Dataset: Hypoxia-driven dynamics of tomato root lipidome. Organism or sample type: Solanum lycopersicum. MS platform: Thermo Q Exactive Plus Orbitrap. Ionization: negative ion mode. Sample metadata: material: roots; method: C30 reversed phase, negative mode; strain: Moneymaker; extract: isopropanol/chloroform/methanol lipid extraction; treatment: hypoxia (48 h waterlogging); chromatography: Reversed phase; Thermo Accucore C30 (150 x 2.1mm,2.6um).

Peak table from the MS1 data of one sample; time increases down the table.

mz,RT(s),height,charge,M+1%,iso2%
780.518,672,1.5e5,1,48,-
875.526,673,1.2e5,1,29,-
858.467,673,1.0e5,-,-,-
775.532,674,5.6e5,1,42,13
870.525,674,1.2e5,1,60,-
749.517,674,1.1e5,1,70,-
874.524,675,4.8e5,-,-,-
748.513,676,2.2e5,-,-,-
859.470,676,6.3e4,-,-,-
117.935,676,4.8e5,-,-,-
149.936,676,3.5e5,-,-,-
146.922,676,1.1e5,-,-,-
112.980,676,1.0e5,-,-,-
113.925,677,3.4e5,-,-,-
160.973,677,3.4e5,1,4,-
731.486,677,1.4e5,1,47,14
137.023,677,6.1e4,-,-,-
158.909,679,5.9e4,-,-,-
100.924,680,1.8e5,-,-,-
725.496,680,1.2e5,-,-,-
686.476,680,4.3e5,-,-,-
142.928,681,3.1e5,-,-,-
724.492,682,2.2e5,-,-,-
136.890,682,7.8e4,-,-,-
117.935,682,5.1e5,-,-,-
145.930,682,2.2e5,-,-,-
117.918,682,2.2e5,-,-,-
100.924,682,2.0e5,1,8,26
687.480,682,1.8e5,-,-,-
146.921,682,1.7e5,-,-,-
131.914,682,1.6e5,-,-,-
130.928,682,1.5e5,-,-,-
257.908,682,8.1e4,-,-,-
101.940,682,6.8e4,-,-,-
189.920,683,5.6e5,-,-,-
133.922,683,3.0e5,-,-,-
682.487,683,1.1e5,1,46,-
158.989,683,9.4e4,-,-,-
190.920,683,6.3e4,-,-,-
336.855,683,7.2e4,-,-,-
160.934,683,7.1e4,-,-,-
258.900,684,3.9e5,-,-,-
114.933,684,2.0e5,-,-,-
200.858,684,1.7e5,-,-,-
728.478,684,1.0e5,1,59,20
162.892,684,6.4e4,-,-,-
117.935,684,5.1e5,-,-,-
117.927,684,4.8e5,-,-,-
134.893,684,2.3e5,-,-,-
213.910,684,1.2e5,-,-,-
303.898,684,1.1e5,1,29,-
134.920,684,8.0e4,-,-,-
817.514,685,2.2e5,1,52,17
199.850,685,8.9e4,-,-,-
210.916,685,7.4e4,-,-,-
118.935,685,6.3e4,-,-,-
101.932,685,2.0e5,-,-,-
113.023,685,1.9e5,-,-,-
112.944,685,1.3e5,-,-,-
160.917,685,1.1e5,-,-,-
259.900,685,9.0e4,-,-,-
146.926,685,7.3e4,-,-,-
115.923,685,6.3e4,-,-,-
112.980,687,1.4e5,-,-,-
750.507,687,1.3e5,1,47,-
173.925,687,1.0e5,-,-,-
103.039,687,9.9e4,-,-,-
113.987,688,4.5e5,-,-,-
796.513,688,2.8e5,1,50,18
112.981,688,1.3e5,-,-,-
770.497,688,1.1e5,1,48,-
248.960,689,1.2e5,-,-,-
116.920,691,1.9e5,-,-,-
145.049,691,1.7e5,-,-,-
614.500,691,6.0e4,1,50,-
146.922,691,9.9e4,-,-,-
693.474,694,6.7e4,-,-,-
705.471,695,1.0e5,-,-,-
113.023,698,7.9e4,-,-,-
766.536,701,6.7e4,-,-,-
103.039,701,8.2e4,-,-,-
132.922,702,5.2e5,-,-,-
757.502,703,5.0e5,1,47,-
889.529,706,8.2e4,1,58,19
742.547,707,5.1e5,1,50,14
935.519,707,6.9e4,1,68,25
985.610,708,4.4e5,1,63,20
959.594,709,4.4e5,1,57,19
100.932,709,4.2e5,-,-,-
117.935,709,1.6e5,-,-,-
146.922,709,8.2e4,-,-,-
856.524,709,6.6e4,-,-,-
112.980,710,8.2e4,-,-,-
578.419,711,5.9e4,-,-,-
100.932,711,5.3e5,-,-,-
719.487,711,1.4e5,1,42,9
112.945,712,7.4e4,-,-,-
145.049,713,1.8e5,-,-,-
142.928,713,1.2e5,-,-,-
103.039,713,1.1e5,-,-,-
158.990,713,6.5e4,-,-,-
669.450,713,4.5e5,1,39,12
113.987,713,3.3e5,-,-,-
741.471,713,1.1e5,1,44,-
146.922,713,1.0e5,-,-,-
112.987,713,8.1e4,-,-,-
715.456,713,7.6e4,-,-,-
226.978,713,7.3e4,-,-,-
784.513,714,3.8e5,1,46,14
116.920,715,3.2e5,-,-,-
726.550,716,1.2e5,1,45,13
814.561,716,7.7e4,-,-,-
467.329,716,7.2e4,-,-,-
116.919,716,3.6e5,-,-,-
112.980,716,9.7e4,-,-,-
113.023,716,9.2e4,-,-,-
886.535,717,3.3e5,1,69,23
840.545,717,2.7e5,1,53,16
758.497,717,3.5e5,1,45,13
767.531,717,1.7e5,1,51,15
112.981,717,9.7e4,-,-,-
117.918,717,9.7e4,-,-,-
146.922,717,9.6e4,-,-,-
131.914,717,6.9e4,1,12,-
762.529,717,6.3e4,1,41,34
789.548,718,3.9e5,1,31,6
116.919,718,3.9e5,-,-,-
859.533,718,1.9e5,1,49,-
112.944,718,6.7e4,-,-,-
497.346,720,8.1e4,-,-,-
429.358,721,1.2e5,1,34,-
116.920,723,2.7e5,-,-,-
951.234,724,8.9e4,-,-,-
952.235,724,8.7e4,1,88,44
604.494,726,7.0e4,1,37,-
136.890,727,8.4e4,-,-,-
146.922,729,9.0e4,-,-,-
134.893,729,2.6e5,-,-,-
146.922,730,9.2e4,-,-,-
838.433,730,6.9e4,1,58,28
772.513,730,6.5e4,1,42,-
702.498,730,6.0e4,-,-,-
561.523,731,7.7e4,1,40,-
829.566,731,1.9e5,1,30,6
760.557,733,7.2e4,1,47,-
831.530,734,7.8e4,1,45,-
845.427,735,1.2e5,1,54,18
112.980,735,6.4e4,-,-,-
146.922,736,9.2e4,-,-,-
767.531,736,6.3e4,1,50,-
598.505,737,2.5e5,1,40,9
782.638,737,5.4e5,1,51,13
742.502,738,3.9e5,1,44,11
595.421,738,1.6e5,-,-,-
666.493,738,1.3e5,1,34,9
405.337,739,3.7e5,1,31,5
112.945,740,7.4e4,-,-,-
596.425,740,6.1e4,1,26,-
112.980,741,8.7e4,-,-,-
158.990,741,6.3e4,-,-,-
753.541,742,3.8e5,1,45,12
113.023,742,1.1e5,-,-,-
710.466,742,7.2e4,1,57,-
664.477,743,1.6e5,1,46,-
596.489,743,1.2e5,1,35,-
146.922,744,9.3e4,-,-,-
112.980,744,8.9e4,-,-,-
116.920,744,2.9e5,-,-,-
756.518,745,1.5e5,1,47,15
817.570,745,7.5e4,1,20,-
835.558,746,7.9e4,1,59,-
112.945,746,8.2e4,-,-,-
771.518,746,7.9e4,-,-,-
116.919,747,3.8e5,-,-,-
113.987,750,4.0e5,-,-,-
973.610,750,2.8e5,1,61,19
113.925,750,1.9e5,-,-,-
222.878,750,1.8e5,-,-,-
707.487,750,1.6e5,1,40,-
756.563,750,1.2e5,1,47,12
114.988,750,7.9e4,-,-,-
870.540,750,6.8e4,1,57,23
824.547,750,5.9e4,1,56,-
859.534,751,2.9e5,1,44,14
117.918,751,1.1e5,-,-,-
112.945,751,1.0e5,-,-,-
112.980,752,1.3e5,-,-,-
776.544,752,1.5e5,1,49,-
113.023,752,9.9e4,-,-,-
117.935,753,2.9e5,-,-,-
121.028,755,1.4e5,-,-,-
113.987,755,4.9e5,-,-,-
142.928,755,2.1e5,-,-,-
113.023,755,1.5e5,-,-,-
798.528,755,1.0e5,1,41,-
116.919,756,5.5e5,-,-,-
226.978,758,3.3e5,1,7,-
112.980,758,1.5e5,-,-,-
117.918,758,1.6e5,-,-,-
113.024,758,1.4e5,-,-,-
